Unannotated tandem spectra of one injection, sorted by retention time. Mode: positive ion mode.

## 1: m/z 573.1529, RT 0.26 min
large, over 30% | 245.0501	365.1047	407.1032
medium, 10 to 30% | 85.0285	155.0190	173.0318	185.0294	246.0518	272.0649	275.0648	305.0701	347.0820	366.1057	408.1055

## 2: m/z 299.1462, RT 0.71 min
large, over 30% | 299.1502
small, up to 10% | 71.0500	81.0706	85.0286	89.0602	95.0860	109.0290	113.0609	116.0719	133.0873	208.9459	226.9558	253.1333	275.8050

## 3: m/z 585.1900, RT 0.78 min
large, over 30% | 123.0442	139.0389	165.0565
medium, 10 to 30% | 291.0894
small, up to 10% | 58.9992	85.0292	185.0632	383.1043	437.2575	452.1259	529.6845

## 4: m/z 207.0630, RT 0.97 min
large, over 30% | 84.9597	143.9969	184.9694	203.9383	207.0662
medium, 10 to 30% | 102.9705	115.0404	120.0821	125.9862	155.1066	174.9875	185.9281
small, up to 10% | 71.0498	149.0618

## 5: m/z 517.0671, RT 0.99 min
large, over 30% | 343.9974
medium, 10 to 30% | 264.9783	265.9863	345.0005	362.0155
small, up to 10% | 139.0410	223.9792	237.9591	277.9912	314.9998	316.0069	334.0181	476.0493	494.0616

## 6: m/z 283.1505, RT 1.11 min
large, over 30% | 57.0706	69.0705	71.0863	81.0705	83.0864	93.0705	95.0863	97.0655	97.1018	99.0447	107.0861	165.0939	167.0724	265.1063

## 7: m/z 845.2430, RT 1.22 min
large, over 30% | 123.0439	139.0390	291.0852
medium, 10 to 30% | 147.0459	165.0545	292.0938
small, up to 10% | 124.0492	140.0437	166.0596	169.0523	207.0664	557.4397	730.9127

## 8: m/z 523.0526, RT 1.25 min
large, over 30% | 123.0442	303.0854
medium, 10 to 30% | 139.0408	151.0390	210.9719	252.9789	264.9790	291.0912	304.0928	325.0060	345.0053
small, up to 10% | 165.0559	181.0516	363.0241

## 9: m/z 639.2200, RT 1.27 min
large, over 30% | 144.0807	217.0969
medium, 10 to 30% | 145.0843	218.1003
small, up to 10% | 139.0408	171.0937	291.0898	303.0878	383.1353

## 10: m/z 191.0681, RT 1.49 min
large, over 30% | 105.9629	116.9661	139.9822	167.9792
medium, 10 to 30% | 107.9598	133.0651	149.9544	167.9645	168.9782	191.0708
small, up to 10% | 105.0708	123.9655	128.0207	154.9712

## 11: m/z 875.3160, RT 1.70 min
large, over 30% | 501.1577
medium, 10 to 30% | 397.1460	502.1621
small, up to 10% | 185.0833	398.1552	503.1735

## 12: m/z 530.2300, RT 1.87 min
large, over 30% | 239.1064	251.1250	253.1041	283.0952	301.0721	315.1212	333.1319	351.1430
medium, 10 to 30% | 181.0503	253.1437	255.1047	284.1042	303.1265	352.1521

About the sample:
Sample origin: Homo sapiens
Acquired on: Q Exactive
Preparation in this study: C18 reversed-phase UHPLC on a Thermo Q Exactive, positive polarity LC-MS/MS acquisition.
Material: feces
Method: C18 RP-UHPLC, positive mode, Q Exactive
Project: ONR HumanStudy
Tags: Sleep
